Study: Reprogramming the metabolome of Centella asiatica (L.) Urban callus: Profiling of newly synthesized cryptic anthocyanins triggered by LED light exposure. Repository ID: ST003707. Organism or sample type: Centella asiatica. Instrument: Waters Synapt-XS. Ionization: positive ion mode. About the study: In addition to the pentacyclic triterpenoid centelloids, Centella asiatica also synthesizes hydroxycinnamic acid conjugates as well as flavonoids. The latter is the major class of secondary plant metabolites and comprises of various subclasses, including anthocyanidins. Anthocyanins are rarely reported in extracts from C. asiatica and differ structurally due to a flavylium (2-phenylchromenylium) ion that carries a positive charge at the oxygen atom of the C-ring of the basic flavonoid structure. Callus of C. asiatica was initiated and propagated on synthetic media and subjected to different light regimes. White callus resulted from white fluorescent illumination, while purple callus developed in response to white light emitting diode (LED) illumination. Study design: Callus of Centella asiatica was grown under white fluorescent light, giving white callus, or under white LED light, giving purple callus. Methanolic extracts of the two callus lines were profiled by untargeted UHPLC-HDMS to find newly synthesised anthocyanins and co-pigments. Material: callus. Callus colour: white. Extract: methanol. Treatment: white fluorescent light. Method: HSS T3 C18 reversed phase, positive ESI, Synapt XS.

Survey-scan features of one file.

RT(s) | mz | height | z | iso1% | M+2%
624 | 535.154 | 2.2e2 | - | - | -
626 | 535.163 | 2.2e2 | - | - | -
626 | 417.194 | 2.8e2 | - | - | -
626 | 885.370 | 2.8e2 | - | - | -
626 | 224.147 | 2.2e2 | - | - | -
627 | 177.072 | 5.3e2 | - | - | -
627 | 512.118 | 3.2e2 | - | - | -
627 | 915.395 | 2.9e2 | 1 | 47 | 21
627 | 194.135 | 2.2e2 | - | - | -
627 | 915.418 | 3.2e2 | 1 | 48 | 20
627 | 527.209 | 2.6e2 | - | - | -
627 | 200.006 | 2.3e2 | - | - | -
628 | 437.149 | 7.8e2 | - | - | -
628 | 631.228 | 7.8e2 | 1 | 48 | 9
628 | 515.209 | 3.3e2 | - | - | -
628 | 247.191 | 5.3e2 | - | - | -
628 | 497.195 | 3.8e2 | - | - | -
628 | 515.219 | 2.3e2 | - | - | -
629 | 195.122 | 3.3e2 | - | - | -
629 | 280.126 | 2.7e2 | - | - | -
629 | 207.144 | 2.2e2 | - | - | -
629 | 504.255 | 2.2e2 | - | - | -
629 | 877.364 | 2.4e2 | 1 | 44 | -
629 | 847.350 | 3.6e2 | 1 | 41 | -
629 | 461.140 | 2.8e2 | - | - | -
630 | 359.149 | 3.1e2 | - | - | -
630 | 267.103 | 2.6e2 | - | - | -
630 | 231.074 | 5.0e2 | - | - | -
630 | 249.083 | 3.0e2 | - | - | -
630 | 231.125 | 5.4e2 | - | - | -
630 | 231.070 | 4.6e2 | - | - | -
630 | 474.243 | 4.0e2 | - | - | -
630 | 538.197 | 3.0e2 | - | - | -
630 | 249.086 | 2.9e2 | - | - | -
630 | 538.187 | 2.6e2 | - | - | -
630 | 847.362 | 2.4e2 | - | - | -
630 | 479.149 | 7.4e2 | - | - | -
630 | 481.167 | 3.2e2 | - | - | -
630 | 847.333 | 2.8e2 | 1 | 36 | 18
631 | 451.144 | 7.8e2 | 1 | 20 | -
631 | 388.223 | 4.0e2 | - | - | -
631 | 388.231 | 3.8e2 | - | - | -
631 | 273.139 | 3.1e2 | - | - | -
631 | 339.111 | 2.6e2 | - | - | -
631 | 207.148 | 2.3e2 | - | - | -
632 | 417.190 | 3.5e2 | - | - | -
632 | 321.106 | 2.9e2 | - | - | -
632 | 468.301 | 5.5e2 | - | - | -
632 | 636.475 | 2.5e2 | 1 | 50 | -
632 | 636.488 | 2.4e2 | - | - | -
633 | 468.296 | 2.3e2 | - | - | -
633 | 187.145 | 2.4e2 | - | - | -
633 | 555.180 | 3.0e2 | 2 | 58 | -
634 | 171.166 | 4.2e2 | - | - | -
634 | 599.322 | 2.8e2 | 1 | 54 | -
635 | 331.237 | 2.4e2 | - | - | -
635 | 435.173 | 4.5e2 | - | - | -
635 | 354.322 | 2.3e2 | - | - | -
635 | 224.149 | 3.8e2 | - | - | -
635 | 351.116 | 6.4e2 | - | - | -
635 | 224.155 | 3.1e2 | - | - | -
635 | 914.433 | 2.2e2 | 1 | 50 | 33
636 | 388.145 | 5.4e2 | - | - | -
636 | 343.153 | 3.9e2 | 1 | 27 | -
636 | 617.345 | 2.4e2 | - | - | -
636 | 561.340 | 2.6e2 | - | - | -
636 | 460.226 | 2.2e2 | - | - | -
636 | 351.122 | 4.5e2 | 1 | 26 | -
636 | 325.139 | 3.4e2 | - | - | -
636 | 601.342 | 5.2e2 | 1 | 35 | 15
636 | 465.176 | 3.4e2 | 1 | 37 | -
636 | 617.333 | 2.4e2 | - | - | -
636 | 200.007 | 2.2e2 | - | - | -
636 | 543.329 | 2.2e2 | - | - | -
637 | 615.314 | 5.2e2 | 1 | 35 | -
637 | 309.234 | 3.3e2 | - | - | -
637 | 528.203 | 2.2e2 | - | - | -
638 | 615.331 | 2.4e2 | - | - | -
638 | 664.355 | 3.1e2 | - | - | -
638 | 1283.469 | 2.6e2 | - | - | -
638 | 654.216 | 2.4e2 | - | - | -
638 | 1284.414 | 2.2e2 | - | - | -
638 | 420.220 | 2.5e2 | - | - | -
639 | 439.165 | 2.4e2 | - | - | -
639 | 653.212 | 7.5e2 | - | - | -
639 | 401.197 | 3.5e2 | - | - | -
639 | 1283.430 | 3.1e2 | 1 | 69 | -
639 | 455.160 | 2.4e2 | - | - | -
639 | 669.320 | 4.6e2 | 1 | 39 | -
639 | 643.303 | 3.3e2 | 1 | 36 | -
639 | 680.510 | 2.2e2 | - | - | -
640 | 195.084 | 5.0e2 | - | - | -
640 | 536.320 | 2.5e2 | 1 | 44 | -
640 | 495.179 | 2.3e2 | - | - | -
640 | 249.139 | 2.3e2 | - | - | -
640 | 567.197 | 2.2e2 | - | - | -
640 | 542.275 | 2.6e2 | 1 | 51 | -
641 | 643.297 | 3.3e2 | - | - | -
641 | 529.221 | 2.3e2 | - | - | -
641 | 615.318 | 2.9e2 | - | - | -
641 | 187.146 | 2.3e2 | - | - | -
641 | 567.208 | 2.7e2 | - | - | -
641 | 613.273 | 2.3e2 | - | - | -
642 | 639.292 | 3.2e2 | 1 | 49 | 28
642 | 387.180 | 2.2e2 | - | - | -
642 | 639.316 | 3.7e2 | 1 | 52 | -
642 | 401.205 | 3.0e2 | - | - | -
642 | 613.289 | 3.3e2 | 1 | 52 | -
642 | 249.135 | 2.8e2 | - | - | -
643 | 247.191 | 6.1e2 | - | - | -
643 | 669.324 | 2.9e2 | - | - | -
643 | 503.263 | 2.7e2 | 1 | 25 | -
643 | 433.195 | 2.2e2 | - | - | -
644 | 321.142 | 6.5e2 | - | - | -
644 | 601.348 | 2.5e2 | - | - | -
644 | 321.146 | 6.0e2 | - | - | -
645 | 469.316 | 3.0e2 | - | - | -
645 | 469.297 | 2.6e2 | - | - | -
645 | 442.293 | 2.2e2 | 1 | 41 | -
645 | 224.151 | 3.6e2 | - | - | -
645 | 442.283 | 3.0e2 | - | - | -
645 | 482.289 | 4.9e2 | 1 | 31 | -
646 | 557.330 | 3.0e2 | - | - | -
646 | 215.186 | 7.3e2 | - | - | -
646 | 461.303 | 2.6e2 | - | - | -
646 | 445.258 | 2.3e2 | - | - | -
647 | 615.329 | 4.4e2 | - | - | -
648 | 615.317 | 5.0e2 | 1 | 33 | 30
648 | 345.260 | 2.8e2 | - | - | -
648 | 523.161 | 3.8e2 | - | - | -
648 | 345.273 | 2.3e2 | - | - | -
649 | 611.344 | 2.7e2 | - | - | -
649 | 838.429 | 2.2e2 | - | - | -
649 | 224.153 | 2.6e2 | - | - | -
650 | 495.181 | 7.1e2 | - | - | -
650 | 527.196 | 2.2e2 | 1 | 43 | -
650 | 613.214 | 2.2e2 | - | - | -
650 | 545.218 | 7.6e2 | 1 | 31 | -
650 | 455.160 | 3.4e2 | - | - | -
650 | 649.264 | 2.7e2 | 1 | 39 | -
650 | 186.074 | 2.6e2 | - | - | -
650 | 611.351 | 2.3e2 | - | - | -
651 | 653.211 | 7.3e2 | 1 | 28 | -
651 | 837.408 | 4.8e2 | 1 | 61 | 32
651 | 437.150 | 4.8e2 | - | - | -
651 | 632.220 | 3.4e2 | 1 | 27 | -
651 | 632.248 | 3.1e2 | - | - | -
651 | 1261.425 | 2.5e2 | 1 | 35 | 29
651 | 1261.450 | 2.3e2 | 1 | 62 | -
651 | 236.116 | 2.2e2 | - | - | -
651 | 579.358 | 6.4e2 | - | - | -
651 | 615.322 | 2.9e2 | - | - | -
651 | 389.198 | 2.4e2 | - | - | -
651 | 1283.461 | 2.2e2 | - | - | -
651 | 354.318 | 3.4e2 | - | - | -
651 | 601.343 | 4.9e2 | 1 | 36 | -
651 | 224.150 | 3.2e2 | - | - | -
652 | 338.031 | 3.4e2 | - | - | -
652 | 336.036 | 5.3e2 | - | - | -
652 | 187.144 | 2.2e2 | - | - | -
652 | 539.356 | 2.9e2 | - | - | -
653 | 280.124 | 2.7e2 | - | - | -
653 | 249.138 | 2.4e2 | - | - | -
654 | 495.176 | 5.5e2 | 1 | 31 | -
654 | 419.214 | 4.2e2 | - | - | -
655 | 895.423 | 6.8e2 | - | - | -
656 | 896.422 | 4.4e2 | 1 | 50 | -
656 | 625.340 | 3.5e2 | - | - | -
656 | 625.347 | 3.0e2 | - | - | -
656 | 631.258 | 2.5e2 | - | - | -
657 | 187.145 | 2.7e2 | - | - | -
657 | 837.400 | 3.5e2 | - | - | -
657 | 645.317 | 2.2e2 | - | - | -
657 | 837.420 | 3.8e2 | 1 | 53 | -
657 | 354.323 | 2.5e2 | - | - | -
658 | 227.115 | 2.3e2 | - | - | -
658 | 837.430 | 3.7e2 | - | - | -
658 | 420.209 | 3.0e2 | - | - | -
658 | 866.429 | 5.0e2 | - | - | -
658 | 579.358 | 2.2e2 | - | - | -
658 | 224.153 | 3.2e2 | - | - | -
658 | 354.314 | 3.1e2 | 1 | 35 | -
659 | 599.317 | 2.2e2 | - | - | -
659 | 280.124 | 2.8e2 | - | - | -
659 | 194.139 | 2.2e2 | - | - | -
660 | 419.138 | 7.3e2 | 1 | 29 | -
660 | 585.293 | 5.4e2 | - | - | -
660 | 837.422 | 3.7e2 | - | - | -
660 | 567.272 | 2.5e2 | - | - | -
660 | 417.193 | 2.5e2 | - | - | -
660 | 293.165 | 2.6e2 | - | - | -
660 | 616.228 | 2.3e2 | - | - | -
660 | 615.306 | 6.2e2 | 1 | 31 | -
661 | 597.290 | 3.9e2 | - | - | -
661 | 611.354 | 5.3e2 | 1 | 46 | -
662 | 899.380 | 3.2e2 | 1 | 50 | 15
662 | 899.395 | 2.4e2 | 1 | 64 | -
662 | 579.358 | 3.2e2 | - | - | -
662 | 401.197 | 5.3e2 | 1 | 25 | -
662 | 561.343 | 3.2e2 | - | - | -
